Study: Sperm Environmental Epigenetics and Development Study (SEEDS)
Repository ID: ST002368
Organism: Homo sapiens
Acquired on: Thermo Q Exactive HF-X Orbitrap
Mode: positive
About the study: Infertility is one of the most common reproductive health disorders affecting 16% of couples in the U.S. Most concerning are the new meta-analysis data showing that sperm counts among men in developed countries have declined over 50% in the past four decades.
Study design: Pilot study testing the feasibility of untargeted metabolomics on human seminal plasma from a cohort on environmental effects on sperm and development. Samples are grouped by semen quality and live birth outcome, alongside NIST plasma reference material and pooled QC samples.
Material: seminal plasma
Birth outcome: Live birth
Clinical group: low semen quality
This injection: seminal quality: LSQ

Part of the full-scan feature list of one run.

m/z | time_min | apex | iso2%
298.0818 | 1.49 | 1.6e6 | -
164.9483 | 1.49 | 1.5e6 | -
187.0082 | 1.49 | 1.3e6 | -
178.9639 | 1.49 | 1.1e6 | -
299.0792 | 1.49 | 1.1e6 | -
146.9377 | 1.49 | 8.6e5 | -
110.0350 | 1.52 | 1.7e7 | -
128.0456 | 1.52 | 1.2e7 | -
142.0613 | 1.52 | 1.3e6 | -
149.0027 | 1.52 | 1.0e6 | -
190.0711 | 1.54 | 1.5e7 | -
217.1184 | 1.54 | 1.3e7 | -
212.0530 | 1.54 | 7.9e6 | -
414.4363 | 1.54 | 3.4e6 | -
178.6548 | 1.54 | 2.4e6 | -
172.0606 | 1.54 | 1.4e6 | -
412.1812 | 1.54 | 1.0e6 | -
356.1683 | 1.56 | 1.2e7 | -
474.8900 | 1.56 | 8.2e6 | -
711.3300 | 1.56 | 7.3e6 | -
122.0602 | 1.56 | 1.2e6 | -
180.1018 | 1.56 | 1.1e6 | -
120.0562 | 1.56 | 1.0e6 | -
109.0649 | 1.57 | 1.8e7 | -
371.1449 | 1.57 | 8.1e6 | -
137.0729 | 1.57 | 6.7e6 | -
94.0414 | 1.57 | 6.1e6 | -
122.0682 | 1.57 | 5.6e6 | -
181.0736 | 1.57 | 5.6e6 | -
182.6999 | 1.57 | 5.0e6 | -
117.0574 | 1.57 | 4.0e6 | -
108.0808 | 1.57 | 3.9e6 | -
135.0680 | 1.57 | 3.8e6 | -
93.0700 | 1.57 | 2.8e6 | -
164.0706 | 1.57 | 2.3e6 | -
399.6908 | 1.57 | 1.9e6 | -
258.1100 | 1.57 | 1.0e6 | -
107.0492 | 1.60 | 2.0e7 | -
729.3282 | 1.60 | 7.0e6 | -
417.0743 | 1.60 | 5.6e6 | -
